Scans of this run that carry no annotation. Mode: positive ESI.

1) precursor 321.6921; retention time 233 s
Ion m/z	RA
76.023	74
99.077	44
107.087	65
125.100	41
145.058	41
162.021	100
179.046	79
226.168	44
242.112	50
307.154	45

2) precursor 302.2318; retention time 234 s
Ion m/z	RA
95.088	20
97.095	19
99.081	20
137.060	21
138.066	18
151.080	22
243.161	36
284.178	23
286.108	18
302.234	100

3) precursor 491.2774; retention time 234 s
Ion m/z	RA
162.020	20
177.031	31
178.016	27
179.142	22
195.043	100
196.046	20
211.114	21
279.235	20
489.256	65
491.275	47

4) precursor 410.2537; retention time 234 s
Ion m/z	RA
111.071	19
125.098	27
203.135	19
240.198	19
245.144	22
246.142	24
355.217	23
373.220	31
374.229	32
410.252	100

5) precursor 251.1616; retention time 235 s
Ion m/z	RA
101.070	20
119.086	17
123.127	17
142.068	20
151.109	20
173.094	17
174.099	17
232.164	20
233.151	17
251.161	100

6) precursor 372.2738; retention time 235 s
Ion m/z	RA
104.107	10
125.000	7
162.024	24
179.048	20
180.054	6
184.074	100
185.078	11
258.109	5
370.195	6
372.273	6

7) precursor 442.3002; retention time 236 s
Ion m/z	RA
103.075	46
147.103	32
149.096	11
153.096	11
162.022	20
165.093	14
167.108	11
179.049	42
205.121	13
442.298	100

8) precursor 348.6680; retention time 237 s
Ion m/z	RA
98.983	24
131.090	20
161.096	23
162.022	100
163.146	44
179.047	29
183.095	24
203.140	26
213.110	25
253.193	28

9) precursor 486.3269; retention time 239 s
Ion m/z	RA
103.075	21
173.102	13
175.149	13
184.074	13
265.139	19
267.158	21
283.155	17
335.200	14
449.251	17
486.327	100

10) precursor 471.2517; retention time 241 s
Ion m/z	RA
119.095	18
179.050	71
260.126	16
261.110	18
275.208	24
277.218	19
357.146	100
358.159	22
359.152	22
471.251	99

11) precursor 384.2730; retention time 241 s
Ion m/z	RA
85.029	9
104.109	8
107.086	9
179.051	6
184.074	10
205.156	6
253.163	7
293.171	6
382.261	11
384.276	100

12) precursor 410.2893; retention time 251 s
Ion m/z	RA
84.086	6
85.030	6
91.054	5
113.060	5
121.063	9
143.108	5
208.113	5
209.156	7
251.043	5
410.290	100

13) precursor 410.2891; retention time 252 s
Ion m/z	RA
95.088	19
105.069	16
127.126	14
189.167	17
241.103	13
243.120	12
393.246	14
407.717	14
408.200	13
410.290	100

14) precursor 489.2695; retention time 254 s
Ion m/z	RA
123.090	39
191.135	52
219.128	43
227.125	42
245.136	64
283.154	46
435.244	47
453.253	53
487.280	56
489.276	100

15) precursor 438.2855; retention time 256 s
Ion m/z	RA
121.078	21
133.102	18
145.101	18
155.091	18
161.095	19
175.108	41
248.151	36
301.217	26
422.206	19
438.285	100

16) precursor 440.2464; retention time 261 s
Ion m/z	RA
122.030	60
131.084	45
159.108	43
182.120	41
184.075	56
193.120	48
303.230	45
326.157	64
423.206	44
440.249	100

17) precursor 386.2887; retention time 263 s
Ion m/z	RA
109.098	5
121.100	7
123.120	7
130.049	6
147.077	7
207.175	5
311.219	9
367.254	13
384.273	13
386.289	100

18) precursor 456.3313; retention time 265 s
Ion m/z	RA
87.057	10
108.089	10
135.121	9
145.051	11
211.131	11
290.157	10
299.146	15
441.251	16
454.316	19
456.330	100

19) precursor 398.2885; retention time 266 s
Ion m/z	RA
85.031	17
93.076	17
127.114	15
140.067	14
184.073	15
191.180	23
205.123	15
209.108	15
362.253	22
398.291	100

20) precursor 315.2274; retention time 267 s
Ion m/z	RA
95.084	72
97.066	26
129.069	33
130.050	100
130.069	37
151.165	27
153.150	26
167.064	26
297.222	30
298.198	28

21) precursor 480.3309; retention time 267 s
Ion m/z	RA
86.036	8
125.057	9
157.106	8
174.139	8
199.113	9
205.126	11
253.177	8
465.287	8
478.262	12
480.333	100

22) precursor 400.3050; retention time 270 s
Ion m/z	RA
83.048	16
109.095	19
113.060	17
221.191	26
227.109	15
243.157	16
275.166	16
281.051	16
326.157	15
400.305	100

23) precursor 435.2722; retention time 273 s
Ion m/z	RA
85.060	7
184.071	9
227.127	12
245.161	7
309.690	7
399.235	9
417.215	13
418.213	7
433.262	19
435.273	100

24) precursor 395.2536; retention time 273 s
Ion m/z	RA
105.073	20
173.110	22
189.130	26
209.116	23
249.184	27
350.234	22
377.270	28
378.230	25
393.226	22
395.253	100

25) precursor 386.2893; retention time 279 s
Ion m/z	RA
85.030	16
121.100	6
144.103	6
145.049	6
166.167	7
183.177	8
228.172	6
287.139	8
371.292	7
386.291	100

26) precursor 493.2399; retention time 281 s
Ion m/z	RA
105.026	16
161.108	14
231.124	17
249.112	32
291.185	18
347.195	17
465.235	15
468.216	15
491.296	19
493.242	100

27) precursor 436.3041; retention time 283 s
Ion m/z	RA
131.107	26
165.057	44
210.122	24
227.127	25
227.163	23
243.107	23
317.201	25
361.227	26
408.022	40
436.305	100

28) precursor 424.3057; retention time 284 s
Ion m/z	RA
105.070	9
121.101	10
141.127	7
147.114	11
165.125	6
217.192	11
263.198	10
282.174	5
365.232	7
424.305	100

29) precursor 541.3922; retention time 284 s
Ion m/z	RA
117.092	67
143.109	48
167.146	44
175.130	87
217.110	47
233.153	44
233.176	100
234.178	72
367.266	66
507.373	52

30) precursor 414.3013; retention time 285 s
Ion m/z	RA
161.131	68
175.151	91
189.162	99
199.154	47
227.127	83
304.198	55
339.270	100
340.267	63
397.228	52
412.305	89

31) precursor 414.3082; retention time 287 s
Ion m/z	RA
97.101	50
147.120	41
185.132	51
191.176	39
201.164	43
227.103	49
261.114	54
333.205	44
379.252	44
412.304	100

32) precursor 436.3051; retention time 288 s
Ion m/z	RA
85.030	8
105.070	6
139.052	6
151.112	13
161.098	6
165.125	6
171.111	5
177.129	12
434.254	6
436.306	100

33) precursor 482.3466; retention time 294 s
Ion m/z	RA
109.099	9
145.049	11
147.120	12
163.106	7
189.032	6
317.108	6
445.328	8
479.300	8
480.331	7
482.349	100

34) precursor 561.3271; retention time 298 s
Ion m/z	RA
125.095	44
189.109	54
211.130	51
227.128	60
355.209	63
369.227	49
373.219	100
387.241	54
525.303	47
543.322	81

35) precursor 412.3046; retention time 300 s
Ion m/z	RA
121.101	35
122.108	17
124.083	16
145.055	17
164.158	18
189.202	20
227.130	21
377.270	18
410.290	46
412.303	100

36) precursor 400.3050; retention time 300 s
Ion m/z	RA
109.103	21
115.902	20
125.097	20
131.108	20
144.100	28
173.115	20
225.150	22
286.128	25
398.283	26
400.304	100

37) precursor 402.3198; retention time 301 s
Ion m/z	RA
85.029	12
95.087	5
125.137	3
135.113	3
145.052	7
197.187	3
223.199	4
385.187	5
400.302	12
402.319	100

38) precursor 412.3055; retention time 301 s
Ion m/z	RA
101.071	59
109.102	80
122.099	53
130.050	89
143.105	50
191.177	50
247.151	55
347.257	61
392.244	53
410.289	100

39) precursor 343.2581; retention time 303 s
Ion m/z	RA
101.067	45
129.065	60
147.077	47
158.075	27
163.075	42
184.179	30
222.110	27
314.153	27
341.237	49
343.256	100

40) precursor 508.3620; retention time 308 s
Ion m/z	RA
93.068	15
153.091	17
178.089	14
184.073	17
317.171	21
446.306	15
505.278	32
506.279	23
506.724	13
508.364	100

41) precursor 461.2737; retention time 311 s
Ion m/z	RA
97.066	87
119.085	77
189.128	70
207.096	87
243.219	85
307.276	68
415.063	87
427.312	77
443.259	100
459.324	68

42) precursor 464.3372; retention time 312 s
Ion m/z	RA
99.082	17
125.087	17
127.080	17
173.133	17
241.161	19
289.215	16
304.187	19
445.279	19
462.294	19
464.335	100

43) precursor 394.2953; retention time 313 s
Ion m/z	RA
85.029	10
85.042	12
110.073	10
113.060	11
259.207	10
268.233	9
335.300	13
336.301	10
392.283	14
394.296	100

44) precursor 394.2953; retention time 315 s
Ion m/z	RA
85.031	10
147.114	10
163.129	11
191.095	10
290.244	13
313.144	10
335.299	18
377.262	14
392.293	14
394.295	100

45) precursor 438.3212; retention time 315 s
Ion m/z	RA
81.069	11
97.066	11
153.125	14
217.190	22
227.133	16
243.146	11
245.114	11
420.242	11
436.297	26
438.321	100

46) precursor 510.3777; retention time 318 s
Ion m/z	RA
105.070	7
129.066	6
133.104	6
143.103	6
145.106	7
175.149	15
177.132	5
215.146	6
267.159	8
510.378	100

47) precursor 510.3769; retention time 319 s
Ion m/z	RA
85.030	10
145.051	16
199.151	7
213.024	7
221.119	7
265.176	12
271.242	8
331.262	8
335.221	6
510.378	100

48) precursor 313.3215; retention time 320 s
Ion m/z	RA
109.068	20
109.104	18
125.095	17
149.062	30
173.102	23
173.120	21
195.137	19
247.088	17
268.265	74
313.317	100

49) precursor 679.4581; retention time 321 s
Ion m/z	RA
184.072	5
245.136	5
246.156	4
279.227	4
393.270	4
438.228	4
641.338	4
663.374	4
677.397	6
679.457	100

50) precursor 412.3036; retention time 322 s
Ion m/z	RA
95.089	24
109.100	39
111.120	20
123.079	20
141.087	22
193.203	22
211.205	25
222.086	19
243.157	21
412.309	100

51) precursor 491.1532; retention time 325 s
Ion m/z	RA
105.034	17
149.059	21
160.992	8
179.001	6
334.097	100
335.098	10
371.078	8
389.090	6
475.106	17
476.110	7

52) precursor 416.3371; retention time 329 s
Ion m/z	RA
85.030	10
107.083	6
137.095	6
245.138	9
254.122	6
255.094	6
339.255	9
399.246	8
414.295	8
416.337	100

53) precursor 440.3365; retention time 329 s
Ion m/z	RA
83.052	12
91.056	19
95.084	11
119.088	12
179.048	11
217.195	15
267.126	12
361.208	11
438.321	62
440.335	100

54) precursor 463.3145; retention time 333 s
Ion m/z	RA
137.125	26
147.077	39
159.118	36
173.133	31
289.251	31
317.256	32
445.315	37
447.303	31
461.283	31
463.317	100

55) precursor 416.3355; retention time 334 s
Ion m/z	RA
227.128	82
229.141	32
245.138	46
258.288	20
355.252	20
375.232	19
399.238	75
400.248	25
414.340	27
416.336	100

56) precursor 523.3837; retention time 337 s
Ion m/z	RA
99.080	23
157.122	100
158.125	14
175.133	18
184.074	51
185.076	15
215.164	37
233.174	23
520.324	15
521.345	16

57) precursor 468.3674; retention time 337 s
Ion m/z	RA
102.099	6
167.139	9
175.149	8
190.126	6
231.109	6
289.250	8
307.265	7
318.282	6
466.356	6
468.369	100

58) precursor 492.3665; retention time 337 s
Ion m/z	RA
133.103	15
159.097	16
211.137	14
227.129	14
319.187	22
335.218	16
434.779	15
455.299	18
490.331	19
492.368	100

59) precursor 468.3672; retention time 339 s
Ion m/z	RA
99.081	30
101.057	30
121.102	30
154.135	27
196.123	29
204.146	30
279.194	28
466.284	37
466.351	58
468.364	100

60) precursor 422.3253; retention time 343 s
Ion m/z	RA
85.029	12
131.085	8
173.155	11
199.147	8
231.048	8
320.297	8
321.302	8
351.128	16
405.154	17
422.326	100

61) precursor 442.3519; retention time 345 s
Ion m/z	RA
85.028	14
85.047	7
110.077	7
147.097	7
189.167	6
197.129	6
365.274	10
421.140	8
423.336	7
442.353	100

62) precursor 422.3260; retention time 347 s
Ion m/z	RA
141.135	24
177.116	23
210.140	29
252.194	25
291.201	24
351.137	26
367.317	25
387.139	35
405.159	30
422.328	100

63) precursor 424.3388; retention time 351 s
Ion m/z	RA
85.032	43
110.106	22
121.061	32
125.086	21
195.149	22
275.001	22
351.129	35
405.158	45
422.327	73
424.339	100

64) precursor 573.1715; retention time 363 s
Ion m/z	RA
119.088	27
133.090	30
211.143	27
216.070	27
275.204	29
291.193	26
365.136	73
460.940	29
537.346	29
573.172	100

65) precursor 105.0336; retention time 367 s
Ion m/z	RA
95.050	8
105.034	100

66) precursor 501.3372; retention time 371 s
Ion m/z	RA
189.111	23
201.161	21
311.254	24
391.187	19
407.338	28
419.230	18
424.361	30
483.314	18
499.412	16
501.340	100

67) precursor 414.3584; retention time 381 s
Ion m/z	RA
85.060	30
105.033	38
125.099	30
215.181	28
249.199	29
253.252	30
297.181	65
311.225	30
333.320	30
414.354	100

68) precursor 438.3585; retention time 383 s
Ion m/z	RA
95.081	17
104.073	17
123.076	18
124.081	17
229.175	17
249.190	18
266.277	17
305.234	21
379.281	28
438.356	100

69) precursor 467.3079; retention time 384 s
Ion m/z	RA
115.114	18
137.090	16
177.119	17
178.111	16
231.212	20
278.260	17
295.197	18
331.204	18
451.362	23
467.305	100

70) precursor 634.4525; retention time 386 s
Ion m/z	RA
133.085	38
184.074	31
239.109	31
291.238	29
319.225	61
320.186	28
322.174	31
453.352	50
618.431	34
634.454	100

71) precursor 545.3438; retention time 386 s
Ion m/z	RA
117.091	50
133.085	58
134.179	39
173.156	65
319.229	46
343.222	47
393.207	44
529.378	50
530.402	51
545.346	100

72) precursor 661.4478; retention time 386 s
Ion m/z	RA
125.098	27
133.083	27
134.096	34
184.071	32
451.320	29
561.401	43
619.409	30
659.415	41
659.473	52
661.451	100

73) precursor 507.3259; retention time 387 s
Ion m/z	RA
89.056	6
115.108	6
143.109	9
175.009	6
193.154	6
241.194	12
289.191	6
505.303	8
505.341	7
507.327	100

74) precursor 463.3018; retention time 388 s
Ion m/z	RA
135.117	10
151.109	9
175.099	9
196.084	11
209.159	10
218.072	9
279.201	10
445.272	10
461.291	12
463.302	100

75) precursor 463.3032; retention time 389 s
Ion m/z	RA
99.120	13
133.083	12
156.104	12
159.052	14
177.111	14
199.093	12
220.211	12
349.082	12
461.318	12
463.301	100

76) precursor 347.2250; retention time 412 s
Ion m/z	RA
165.080	14
203.110	41
209.070	14
222.137	16
231.091	21
245.117	15
289.133	16
307.144	20
331.263	15
347.227	100

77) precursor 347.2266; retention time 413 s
Ion m/z	RA
174.091	10
183.094	9
199.127	9
203.110	9
232.129	10
261.149	10
290.181	9
307.136	10
318.278	13
347.228	100

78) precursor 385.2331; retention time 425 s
Ion m/z	RA
115.112	22
125.082	20
147.061	20
187.047	20
197.084	20
209.028	41
247.050	48
249.061	43
306.108	39
385.238	100

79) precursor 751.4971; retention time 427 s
Ion m/z	RA
95.086	5
261.083	5
317.210	5
348.234	6
385.237	6
385.738	9
386.237	5
406.748	5
423.183	6
751.496	100

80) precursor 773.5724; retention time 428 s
Ion m/z	RA
115.112	78
117.091	28
173.153	85
174.157	23
231.195	49
233.172	20
249.204	33
289.238	24
713.539	100
714.544	33

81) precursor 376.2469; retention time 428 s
Ion m/z	RA
173.084	14
173.147	13
174.096	13
194.101	13
203.115	17
232.134	14
261.141	13
339.192	14
347.177	14
376.249	100

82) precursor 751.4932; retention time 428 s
Ion m/z	RA
231.069	6
265.036	6
284.157	7
291.196	8
385.207	6
385.244	12
385.747	7
396.229	6
541.311	7
751.496	100

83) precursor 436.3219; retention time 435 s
Ion m/z	RA
99.082	33
115.075	39
117.091	100
133.085	15
157.122	83
173.113	13
175.132	66
233.175	50
239.148	15
291.218	22

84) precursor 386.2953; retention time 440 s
Ion m/z	RA
99.081	9
115.075	10
115.112	45
117.092	100
118.094	9
173.154	20
175.134	57
176.138	10
233.174	28
291.217	11

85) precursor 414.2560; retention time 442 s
Ion m/z	RA
115.114	40
117.093	23
191.021	40
193.019	29
233.036	27
247.047	63
249.061	38
305.088	29
365.147	25
414.260	100

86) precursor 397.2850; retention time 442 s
Ion m/z	RA
81.033	11
115.111	62
117.091	100
118.094	14
173.154	49
175.133	70
176.140	17
233.175	39
234.178	10
291.217	25

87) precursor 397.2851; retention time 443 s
Ion m/z	RA
115.112	71
117.091	100
118.094	18
173.153	85
174.157	26
175.132	54
233.174	56
234.178	22
349.260	21
367.269	18

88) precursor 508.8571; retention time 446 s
Ion m/z	RA
127.144	23
133.086	100
177.110	40
188.105	23
221.140	26
395.724	26
481.271	24
493.405	29
500.345	51
508.862	43

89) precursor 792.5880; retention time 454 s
Ion m/z	RA
101.097	16
115.113	49
117.091	82
173.154	100
174.157	17
175.132	76
231.197	32
233.175	60
291.214	25
349.256	29

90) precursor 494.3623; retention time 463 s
Ion m/z	RA
102.073	27
117.093	82
157.125	85
165.027	29
175.136	100
176.137	35
233.175	65
291.223	34
349.260	28
473.298	34

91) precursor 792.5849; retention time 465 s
Ion m/z	RA
101.097	12
115.076	16
115.112	81
117.091	100
173.154	96
175.133	58
231.196	37
233.174	44
291.217	22
349.258	12

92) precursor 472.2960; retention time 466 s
Ion m/z	RA
115.112	90
173.158	26
247.047	27
249.064	43
250.065	33
307.098	35
365.149	29
367.138	32
369.143	26
472.299	100

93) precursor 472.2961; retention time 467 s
Ion m/z	RA
115.114	54
173.151	47
189.007	50
191.108	30
232.115	31
247.050	39
249.061	78
309.105	30
470.793	48
472.293	100

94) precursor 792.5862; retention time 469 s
Ion m/z	RA
115.075	25
115.112	73
117.091	89
159.142	12
173.154	100
174.157	16
175.133	67
231.196	32
233.176	50
291.216	27

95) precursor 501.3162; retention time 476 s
Ion m/z	RA
115.114	54
173.151	49
191.016	93
193.017	40
209.014	39
307.104	37
365.148	38
406.183	37
423.191	40
501.311	100

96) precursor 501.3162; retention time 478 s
Ion m/z	RA
115.113	37
116.099	25
173.152	29
175.134	39
189.003	27
209.031	57
233.174	37
249.050	45
305.089	43
501.318	100

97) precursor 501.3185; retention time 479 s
Ion m/z	RA
116.118	27
173.151	25
189.003	22
191.029	21
233.081	18
233.173	19
362.145	21
365.145	20
481.237	36
501.319	100

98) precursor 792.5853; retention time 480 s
Ion m/z	RA
115.112	83
117.092	83
118.095	18
173.153	100
175.133	51
231.195	41
233.174	69
249.205	19
291.218	26
349.260	26

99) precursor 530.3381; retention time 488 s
Ion m/z	RA
115.112	53
173.152	51
175.134	23
191.008	26
207.014	23
247.050	29
266.062	21
347.142	22
367.134	34
530.338	100

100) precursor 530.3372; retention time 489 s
Ion m/z	RA
115.110	52
117.094	21
189.003	34
204.038	21
209.034	27
249.057	27
250.062	20
251.056	25
305.087	20
530.337	100

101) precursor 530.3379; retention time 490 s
Ion m/z	RA
115.113	28
191.021	35
211.009	20
233.174	27
247.051	24
262.070	23
305.099	23
423.189	20
481.229	23
530.339	100

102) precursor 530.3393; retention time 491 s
Ion m/z	RA
115.110	28
117.093	26
173.154	32
209.034	37
231.054	19
247.052	40
249.035	17
307.102	22
481.243	21
530.341	100

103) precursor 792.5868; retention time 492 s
Ion m/z	RA
101.095	28
115.111	60
116.115	33
117.091	58
157.123	24
173.154	100
174.157	27
175.132	39
233.177	33
291.216	30

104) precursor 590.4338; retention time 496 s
Ion m/z	RA
99.081	74
101.096	24
117.091	55
157.122	100
175.133	76
206.143	15
215.165	15
233.174	62
234.184	17
291.215	24

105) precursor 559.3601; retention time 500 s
Ion m/z	RA
115.112	74
117.090	57
173.129	37
173.155	52
175.132	50
249.062	63
289.094	35
304.109	37
305.089	38
559.368	100

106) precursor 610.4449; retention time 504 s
Ion m/z	RA
99.081	44
115.075	46
117.091	100
157.123	67
173.120	18
175.135	83
215.168	20
233.174	33
291.217	25
349.264	19

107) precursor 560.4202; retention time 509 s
Ion m/z	RA
101.095	6
115.076	11
115.112	67
117.092	100
118.094	9
173.154	55
175.133	77
231.195	9
233.175	27
291.216	15

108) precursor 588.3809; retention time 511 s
Ion m/z	RA
115.113	53
117.092	34
173.154	52
175.129	38
193.023	38
203.104	35
233.176	40
247.045	79
308.106	44
588.380	100

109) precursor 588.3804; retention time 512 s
Ion m/z	RA
115.113	50
173.156	41
175.134	53
207.011	50
247.052	34
249.042	71
249.062	53
307.104	37
539.217	35
588.379	100

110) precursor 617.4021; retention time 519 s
Ion m/z	RA
116.118	45
117.092	100
173.153	64
189.004	53
231.195	75
233.175	55
249.070	50
347.140	84
544.261	45
617.402	95

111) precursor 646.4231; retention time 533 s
Ion m/z	RA
115.105	24
117.088	33
173.154	40
174.155	31
175.132	19
191.020	24
247.051	24
305.088	28
307.105	27
646.430	100

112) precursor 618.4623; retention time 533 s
Ion m/z	RA
101.097	12
115.076	13
115.113	72
117.092	100
173.155	73
174.157	9
175.134	54
231.197	9
233.176	43
291.219	18

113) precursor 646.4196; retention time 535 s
Ion m/z	RA
101.097	24
115.077	30
115.114	33
117.091	100
173.155	88
175.133	65
231.196	49
233.176	23
291.217	30
349.268	20

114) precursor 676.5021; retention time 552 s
Ion m/z	RA
101.097	14
115.077	19
115.112	100
117.092	80
173.154	98
174.159	11
175.134	66
231.198	22
233.176	52
291.218	22

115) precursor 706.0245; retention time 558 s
Ion m/z	RA
101.098	13
115.075	20
115.112	90
117.092	88
173.154	100
175.133	79
231.197	28
233.176	37
291.219	24
349.261	14

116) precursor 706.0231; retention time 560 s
Ion m/z	RA
115.075	22
115.112	73
117.092	100
173.155	94
174.157	23
175.133	70
231.196	22
233.177	55
234.177	25
407.305	22

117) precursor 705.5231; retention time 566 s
Ion m/z	RA
101.096	25
115.075	17
115.113	79
117.091	100
173.154	92
174.157	19
175.133	60
231.195	24
233.176	47
291.218	29

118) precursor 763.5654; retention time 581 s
Ion m/z	RA
101.096	37
115.113	65
117.091	63
173.154	100
174.156	14
175.133	46
231.193	16
233.174	49
407.298	17
523.384	16

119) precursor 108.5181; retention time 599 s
Ion m/z	RA
78.999	57
79.016	45
87.005	38
88.003	49
89.009	54
89.957	39
92.947	52
97.006	46
98.013	100
100.013	71

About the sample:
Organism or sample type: Homo sapiens
MS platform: maXis
This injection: time: Week 11; method: reverse phase C18, positive ESI, Maxis Impact II; material: skin swab, armpit; clinical group: healthy
Dataset: Lululemon clothes study
